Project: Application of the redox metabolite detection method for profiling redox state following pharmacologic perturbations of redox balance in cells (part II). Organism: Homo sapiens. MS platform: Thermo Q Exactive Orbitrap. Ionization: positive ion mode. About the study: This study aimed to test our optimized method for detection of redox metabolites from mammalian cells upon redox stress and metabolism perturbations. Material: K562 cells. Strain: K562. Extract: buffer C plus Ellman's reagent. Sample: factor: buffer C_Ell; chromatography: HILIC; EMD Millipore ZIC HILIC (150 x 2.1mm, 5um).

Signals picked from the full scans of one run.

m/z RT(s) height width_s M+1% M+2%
71.073 583 5.5e5 15 - -
91.784 583 4.7e5 13 - -
183.733 585 7.6e5 15 - -
135.101 585 7.0e5 21 - -
184.416 585 6.9e5 15 - -
164.074 585 3.9e5 6 - -
129.138 587 5.9e5 19 - -
113.071 590 1.7e5 9 - -
116.070 592 4.2e5 41 - -
405.197 592 2.6e5 9 - -
711.118 594 4.1e5 9 - -
837.144 594 3.6e5 9 - -
170.092 594 2.9e5 41 - -
335.090 594 2.4e5 11 - -
163.133 594 2.1e5 541 - -
86.060 594 1.3e5 11 - -
376.025 596 9.3e5 13 - -
274.068 596 5.3e5 13 - -
74.024 596 4.9e5 11 - -
272.999 596 4.2e5 11 - -
716.154 596 3.1e5 11 - -
258.109 596 2.8e5 50 - -
126.266 596 2.3e5 13 - -
442.036 596 2.3e5 9 - -
355.067 596 2.1e5 11 - -
505.099 598 9.5e5 9 - -
110.071 598 4.0e5 21 - -
430.037 598 2.5e5 13 - -
298.096 598 2.2e5 11 - -
97.991 598 1.9e5 11 - -
475.094 598 1.8e5 13 - -
280.102 598 1.5e5 11 - -
843.129 600 6.2e5 9 - -
420.331 600 3.8e5 265 - -
277.150 600 2.8e5 11 - -
611.100 600 2.5e5 9 - -
264.047 600 2.2e5 15 - -
119.089 600 1.5e5 9 - -
321.053 600 1.3e5 13 - -
448.047 602 8.4e5 15 - -
677.130 602 5.0e5 11 - -
310.112 602 4.3e5 17 - -
184.100 602 4.3e5 17 - -
195.122 602 2.7e5 254 - -
97.028 602 2.1e5 9 - -
250.092 602 1.6e5 15 - -
431.071 602 1.4e5 11 - -
275.052 605 3.5e5 11 - -
927.138 605 3.5e5 11 - -
544.121 605 2.4e5 15 - -
127.061 605 2.2e5 15 - -
263.054 605 2.1e5 9 - -
292.102 605 1.7e5 15 - -
572.086 605 1.6e5 11 - -
609.116 605 1.3e5 15 - -
325.142 605 1.1e5 239 - -
100.112 605 1.0e5 24 - -
325.042 607 7.4e5 13 - -
761.139 607 6.7e5 9 - -
343.111 607 6.1e5 11 - -
606.144 607 5.8e5 11 - -
639.071 607 5.4e5 13 14 -
195.016 607 4.7e5 11 - -
405.067 607 3.5e5 9 - -
377.098 607 3.4e5 11 - -
867.131 607 3.2e5 6 - -
122.995 607 2.5e5 11 - -
275.038 607 2.2e5 13 - -
761.585 607 1.7e5 24 - -
171.138 607 1.6e5 244 - -
308.063 607 7.8e4 6 - -
216.014 609 9.5e5 19 - -
445.060 609 9.5e5 15 - -
212.032 609 9.3e5 11 - -
234.024 609 8.3e5 17 - -
194.032 609 7.1e5 11 - -
212.034 609 6.3e5 13 - -
656.096 609 6.1e5 11 - -
325.101 609 4.7e5 11 - -
90.055 609 4.5e5 15 - -
348.069 609 4.2e5 24 - -
290.019 609 4.0e5 13 - -
168.065 609 3.2e5 17 - -
300.083 609 3.1e5 13 - -
757.086 609 3.0e5 15 - -
428.178 609 2.7e5 17 - -
177.127 609 2.6e5 246 - -
296.063 609 2.4e5 13 - -
456.148 609 2.3e5 11 - -
315.058 609 2.1e5 13 - -
367.077 609 2.0e5 13 - -
123.979 609 1.9e5 11 - -
263.049 609 1.9e5 17 - -
420.318 609 1.7e5 549 - -
136.048 609 1.6e5 17 - -
211.960 609 1.6e5 9 - -
219.174 609 1.5e5 237 - -
202.107 609 1.4e5 11 - -
192.032 609 1.4e5 13 - -
850.105 609 1.3e5 9 - -
132.102 609 1.3e5 82 - -
291.016 609 1.1e5 9 - -
572.066 609 1.1e5 11 - -
842.106 609 1.1e5 11 - -
198.127 609 9.7e4 13 - -
405.008 611 8.0e5 13 - -
615.153 611 6.4e5 13 29 -
144.065 611 5.6e5 17 - -
205.081 611 5.4e5 13 - -
166.071 611 5.2e5 19 - -
422.035 611 4.9e5 15 - -
616.044 611 4.8e5 13 - -
257.041 611 3.7e5 15 - -
760.582 611 3.2e5 41 - -
415.121 611 2.4e5 9 - -
625.114 611 2.3e5 13 - -
184.105 611 1.9e5 9 - -
183.733 611 1.8e5 6 - -
115.069 611 1.7e5 11 - -
468.077 611 1.4e5 9 - -
158.096 611 1.4e5 222 - -
664.114 611 1.3e5 11 - -
79.021 611 1.3e5 102 - -
274.091 611 1.2e5 9 - -
239.031 613 5.5e5 13 - -
324.058 613 5.2e5 13 - -
360.149 613 5.1e5 24 - -
841.104 613 4.0e5 13 - -
144.982 613 3.1e5 169 - -
126.055 613 2.0e5 22 - -
536.165 613 2.0e5 313 - -
105.104 613 1.8e5 22 - -
946.147 613 1.8e5 15 - -
417.090 613 1.5e5 28 - -
264.047 613 1.4e5 20 - -
175.082 613 1.4e5 11 - -
146.980 613 1.3e5 156 - -
90.091 613 1.3e5 32 - -
112.050 613 1.3e5 15 - -
166.086 613 9.7e4 35 - -
458.117 613 9.2e4 9 - -
104.135 613 8.6e4 15 - -
237.996 613 8.5e4 20 - -
264.054 613 6.9e4 13 - -
630.070 615 9.3e5 15 22 -
171.005 615 2.9e5 9 - -
791.152 615 2.0e5 13 - -
433.330 615 2.0e5 381 - -
262.038 615 1.9e5 15 - -
119.085 615 1.7e5 246 - -
176.066 615 1.4e5 9 - -
123.044 615 1.2e5 9 - -
159.117 615 1.1e5 521 - -
184.045 615 1.1e5 9 - -
328.010 615 1.0e5 156 - -
297.034 615 9.9e4 9 - -
127.039 615 7.3e4 11 - -
129.066 615 6.2e4 24 - -
308.069 615 5.1e4 6 - -
184.082 617 7.0e5 13 - -
260.052 617 3.5e5 11 - -
104.110 617 3.1e5 15 - -
191.066 617 2.6e5 20 - -
104.111 617 1.3e5 22 - -
244.190 617 9.9e4 9 - -
258.662 617 8.0e4 26 - -
652.051 620 2.2e5 13 - -
228.195 620 2.0e5 239 - -
239.148 620 1.4e5 176 - -
82.014 620 1.3e5 30 - -
122.096 620 1.2e5 150 - -
283.121 620 1.1e5 33 - -
125.090 620 1.0e5 150 - -
528.053 620 8.9e4 13 - -
220.117 620 8.2e4 24 - -
158.081 620 6.3e4 11 - -
442.184 620 5.6e4 9 - -
149.023 622 5.9e5 532 - -
255.064 622 4.1e5 13 - -
868.135 622 3.1e5 15 33 -
365.104 622 3.0e5 17 - -
400.147 622 2.3e5 15 - -
450.018 622 1.7e5 24 - -
261.155 622 1.1e5 15 - -
428.275 622 8.9e4 33 - -
355.067 622 7.9e4 15 - -
262.150 622 7.0e4 11 - -
169.133 622 6.2e4 17 - -
532.384 622 6.2e4 15 - -
409.182 622 5.7e4 20 - -
113.107 622 5.6e4 9 - -
399.249 622 5.3e4 9 - -
111.055 622 4.9e4 9 - -
241.030 624 6.0e5 13 - -
158.165 624 4.3e5 43 - -
165.088 624 3.7e5 22 - -
527.051 624 3.6e5 17 - -
112.112 624 2.7e5 13 - -
204.134 624 1.5e5 11 - -
294.053 624 1.5e5 126 - -
